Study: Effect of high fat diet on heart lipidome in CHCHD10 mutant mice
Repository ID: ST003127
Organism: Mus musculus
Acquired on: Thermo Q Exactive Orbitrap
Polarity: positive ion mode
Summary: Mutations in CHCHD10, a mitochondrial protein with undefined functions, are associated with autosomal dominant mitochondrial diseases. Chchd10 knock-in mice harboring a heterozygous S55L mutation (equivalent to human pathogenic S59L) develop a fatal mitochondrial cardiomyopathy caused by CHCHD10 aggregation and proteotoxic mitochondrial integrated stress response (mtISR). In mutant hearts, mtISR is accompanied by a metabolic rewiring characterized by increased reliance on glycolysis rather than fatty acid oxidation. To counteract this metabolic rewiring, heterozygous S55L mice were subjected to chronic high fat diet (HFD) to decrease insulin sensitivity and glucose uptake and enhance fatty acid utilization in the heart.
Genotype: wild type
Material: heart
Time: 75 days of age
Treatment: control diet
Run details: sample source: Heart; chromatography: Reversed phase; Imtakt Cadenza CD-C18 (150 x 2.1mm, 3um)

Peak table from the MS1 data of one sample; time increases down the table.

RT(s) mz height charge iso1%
967 829.0543 1.5e6 - -
967 814.5357 1.4e6 - -
968 764.5562 2.3e6 1 77
970 766.5268 1.1e6 - -
971 911.5594 5.8e6 1 53
971 716.5585 1.4e6 1 39
973 933.5431 2.8e6 1 60
973 842.0613 1.5e6 - -
973 776.5801 9.2e5 - -
973 922.5809 8.1e5 - -
973 961.6705 7.4e5 - -
974 870.5364 4.7e6 1 51
974 762.5002 1.4e6 1 36
974 816.5888 8.3e5 - -
974 778.5374 8.1e5 - -
975 696.4932 8.8e5 - -
975 818.5631 5.6e5 - -
976 794.5084 3.4e6 1 59
976 913.5247 2.1e6 1 40
976 884.6111 1.8e6 1 58
976 841.5563 1.8e6 1 39
976 627.5344 1.1e6 - -
976 939.5396 1.0e6 - -
976 896.5332 8.9e5 1 73
976 864.6190 8.1e5 - -
976 955.5244 7.0e5 - -
976 810.4773 5.5e5 - -
977 778.5735 4.5e6 1 46
977 792.5890 3.2e6 1 59
977 372.3183 9.7e5 - -
977 776.5237 4.6e5 - -
978 718.5347 4.3e5 - -
978 481.4722 3.7e5 - -
980 728.5175 6.0e6 1 44
980 780.5503 1.1e6 - -
980 777.0551 9.8e5 - -
980 388.3413 7.3e5 - -
980 810.5346 4.9e5 - -
980 824.6152 4.9e5 - -
981 744.4929 1.8e6 1 53
